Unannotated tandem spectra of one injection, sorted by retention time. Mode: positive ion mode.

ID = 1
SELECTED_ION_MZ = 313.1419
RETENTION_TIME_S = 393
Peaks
91.055 100
149.022 98
313.146 62
205.085 40
239.076 6
296.230 5
65.040 3
296.201 3

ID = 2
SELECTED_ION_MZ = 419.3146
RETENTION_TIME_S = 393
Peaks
149.022 100
275.163 30
293.170 24
71.086 21
85.102 19
57.073 12
127.145 12
402.342 7
59.063 6
85.112 5
167.034 4

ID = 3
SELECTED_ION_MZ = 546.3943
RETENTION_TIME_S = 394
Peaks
546.395 100
529.373 29
291.231 9
133.083 6
403.223 4
335.255 4
403.249 3
89.061 3
209.112 2
359.227 2
511.383 1
385.241 1
385.324 1
121.065 1
177.106 1
247.204 1
191.107 1
511.339 1

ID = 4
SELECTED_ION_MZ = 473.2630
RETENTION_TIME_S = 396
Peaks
473.267 100
413.261 23
59.062 13
415.259 2
412.879 2
414.270 2
369.018 2
301.141 2
414.290 1
413.298 1

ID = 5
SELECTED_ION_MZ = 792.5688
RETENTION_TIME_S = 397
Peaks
579.533 100
705.502 24
792.578 22

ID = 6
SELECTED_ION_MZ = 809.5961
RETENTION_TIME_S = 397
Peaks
579.533 100
722.477 50
792.570 22
809.606 17
721.459 5
452.222 5
451.238 3

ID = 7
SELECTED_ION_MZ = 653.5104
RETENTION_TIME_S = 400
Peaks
653.508 100
59.064 12
263.118 3
88.111 2
622.450 2
593.147 1
119.088 1
262.978 1

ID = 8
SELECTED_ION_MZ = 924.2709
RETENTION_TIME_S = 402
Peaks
924.269 100
371.101 28
355.070 24
429.088 22
445.120 18
889.231 18
341.017 7
281.049 6
519.138 4
503.108 4
297.082 2
223.063 2
266.998 2
651.146 2
221.083 1
577.123 1
415.037 1
873.205 1

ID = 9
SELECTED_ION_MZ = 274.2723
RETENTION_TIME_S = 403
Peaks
274.273 100
173.131 11
239.165 6
88.118 4
256.253 3
215.139 2
215.154 2
221.104 2
172.986 1
257.154 1
256.289 1
131.083 1

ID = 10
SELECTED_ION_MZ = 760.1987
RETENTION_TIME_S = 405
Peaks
760.198 100
371.101 30
355.069 24
429.090 8
281.050 7
223.062 5
266.997 4
445.121 3
297.083 3
341.018 3
207.032 1
503.105 1

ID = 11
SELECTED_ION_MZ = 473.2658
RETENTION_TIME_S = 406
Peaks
473.263 100
413.271 44
59.062 20
301.144 17
195.064 2
413.031 2

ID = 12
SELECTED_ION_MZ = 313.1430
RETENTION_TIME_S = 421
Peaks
149.023 100
313.146 74
91.055 73
205.087 37
239.073 7
65.040 4
121.024 3
263.243 3

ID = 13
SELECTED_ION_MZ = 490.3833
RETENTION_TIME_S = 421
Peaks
100.114 100
365.348 15
391.286 10
88.114 7

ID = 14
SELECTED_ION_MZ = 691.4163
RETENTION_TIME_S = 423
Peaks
413.265 100
691.418 34
301.141 30

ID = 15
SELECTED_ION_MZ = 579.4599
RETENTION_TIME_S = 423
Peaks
301.140 100
579.455 3

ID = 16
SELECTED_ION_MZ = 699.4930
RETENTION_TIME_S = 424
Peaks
699.487 100
601.512 19
579.531 14
447.247 1

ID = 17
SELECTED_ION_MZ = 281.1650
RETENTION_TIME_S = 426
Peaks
151.028 100
150.026 79
149.022 50
281.164 25
207.090 24
206.086 8
205.086 5
122.031 3
121.029 3
123.031 3

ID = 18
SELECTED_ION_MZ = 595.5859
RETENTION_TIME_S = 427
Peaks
595.585 100
577.536 51
265.271 17
535.529 16
517.512 13
578.541 11
577.498 11
578.522 10
264.264 10
59.064 9
534.513 9
577.564 6
577.443 5
299.303 5
153.123 3
265.288 3
281.248 2
264.285 2
245.218 2
151.113 2

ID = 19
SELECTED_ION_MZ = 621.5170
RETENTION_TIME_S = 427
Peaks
604.494 100
553.545 80
538.257 63
59.061 49
591.377 49
310.234 36
604.513 33
535.543 31
264.261 17
526.240 16
264.274 11
239.153 10
59.071 10

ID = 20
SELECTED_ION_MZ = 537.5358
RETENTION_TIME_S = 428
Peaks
537.529 100
282.281 14
265.273 12
266.278 8
299.314 6
264.270 5
519.526 5
281.295 4
267.278 4
284.284 2
285.287 2
266.322 1
253.267 1
519.508 1
283.272 1
281.315 1
271.283 1
183.097 1
283.292 1

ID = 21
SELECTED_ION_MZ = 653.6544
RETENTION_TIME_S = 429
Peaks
653.651 100
534.524 81
102.128 44
552.529 37
264.267 18
536.527 15
554.527 4
553.536 4
535.513 4
282.272 4
101.109 3
334.244 3
516.501 3

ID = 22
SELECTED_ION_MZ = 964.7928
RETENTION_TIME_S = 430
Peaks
574.515 100
964.791 63
413.264 20

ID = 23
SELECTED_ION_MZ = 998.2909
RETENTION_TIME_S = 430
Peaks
998.286 100
371.101 26
355.070 20
429.088 18
445.119 18
963.250 17
503.106 10
281.050 7
341.018 6
519.136 4
266.998 2
297.081 2
223.063 1
415.035 1
221.084 1
725.166 1
995.092 1
947.212 1
593.154 1

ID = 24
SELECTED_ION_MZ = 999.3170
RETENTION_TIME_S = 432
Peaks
964.245 100
371.101 82
355.070 71
429.089 49
372.101 47
445.120 44
446.121 41
356.070 39
430.090 39
504.110 25
503.108 23
281.051 22
341.017 19
342.016 11
520.142 10
282.053 10
519.139 9
266.997 7
223.064 6
948.225 6
297.083 6
415.039 5
221.084 4

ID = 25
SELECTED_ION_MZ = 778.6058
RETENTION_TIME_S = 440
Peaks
778.603 100
579.534 45
720.557 28
743.620 2

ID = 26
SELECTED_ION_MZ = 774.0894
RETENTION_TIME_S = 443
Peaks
762.601 100
763.603 96
774.091 38
184.073 21
725.509 13
726.512 10
601.514 7
602.521 5
492.345 3
579.529 3

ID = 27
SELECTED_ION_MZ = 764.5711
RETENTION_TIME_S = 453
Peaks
764.576 100
579.533 22
663.452 22
102.128 17
184.072 7
607.389 6
551.328 4
495.267 2
185.074 2
762.137 1
186.077 1

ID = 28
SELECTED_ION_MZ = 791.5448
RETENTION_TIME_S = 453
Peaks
791.541 100
129.101 35
685.429 12
87.055 8
731.418 2

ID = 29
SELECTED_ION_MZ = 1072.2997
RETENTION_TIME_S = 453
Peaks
1072.305 100
355.069 18
371.101 18
1037.271 14
445.119 14
429.088 12
503.105 6
341.017 5
281.051 5
519.134 3
577.124 2
267.000 2
415.034 1
221.082 1
297.083 1
1021.230 1
223.061 1
1068.867 1
593.156 1

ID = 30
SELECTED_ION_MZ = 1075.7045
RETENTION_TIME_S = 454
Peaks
685.434 100
1075.713 98
413.265 18
1040.264 4

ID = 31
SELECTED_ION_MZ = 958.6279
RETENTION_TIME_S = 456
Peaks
663.453 100
680.479 31
958.634 10
607.390 9

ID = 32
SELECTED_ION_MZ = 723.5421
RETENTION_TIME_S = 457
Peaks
663.452 100
607.389 29
551.327 18
495.263 12
664.456 3

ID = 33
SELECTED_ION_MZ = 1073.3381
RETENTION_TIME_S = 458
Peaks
1038.267 100
371.098 89
355.069 73
445.120 49
429.086 40
372.101 38
356.070 37
446.120 31
430.087 30
281.050 23
503.105 21
504.107 20
341.016 19
342.019 9
520.137 9
267.001 8
282.052 8
519.141 7
577.127 7
1022.232 6
297.084 5
578.121 5
221.084 5

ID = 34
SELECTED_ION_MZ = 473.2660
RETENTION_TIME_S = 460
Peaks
473.264 100
413.266 29
59.063 11
301.140 5
195.057 2
456.252 2
195.106 2
414.264 2
413.142 2
415.255 2
357.157 1
88.111 1
415.064 1
413.039 1
378.922 1
316.889 1
310.848 1
456.341 1
161.093 1
249.029 1

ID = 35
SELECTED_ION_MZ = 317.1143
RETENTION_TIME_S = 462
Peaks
317.117 100
256.979 15
256.960 12
282.253 3

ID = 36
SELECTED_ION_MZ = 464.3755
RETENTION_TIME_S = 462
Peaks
464.371 100
74.098 50
447.114 4
102.129 4
302.155 3

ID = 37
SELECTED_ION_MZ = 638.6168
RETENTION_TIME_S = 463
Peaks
638.621 100
311.304 9
59.062 6
283.262 4
301.129 3
301.156 3
603.523 3
102.138 2
58.890 1
311.279 1

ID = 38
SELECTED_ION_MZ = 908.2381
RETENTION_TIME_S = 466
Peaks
908.234 100
371.101 17
355.069 14
445.119 13
429.086 7
341.018 4
281.050 4
519.138 2
297.082 2
223.062 1
266.997 1
503.110 1
521.112 1
447.100 1
801.165 1
785.134 1
299.062 1
813.366 1

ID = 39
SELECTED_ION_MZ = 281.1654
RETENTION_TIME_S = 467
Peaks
151.028 100
150.025 82
149.023 54
281.166 25
207.092 20
206.089 9
205.086 5

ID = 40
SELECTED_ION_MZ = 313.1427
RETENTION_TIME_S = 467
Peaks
149.022 100
91.055 73
313.146 56
205.084 34
239.072 5
296.162 4
212.123 3

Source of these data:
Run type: standard
Method: positive mode
Material: lipid standards
Title: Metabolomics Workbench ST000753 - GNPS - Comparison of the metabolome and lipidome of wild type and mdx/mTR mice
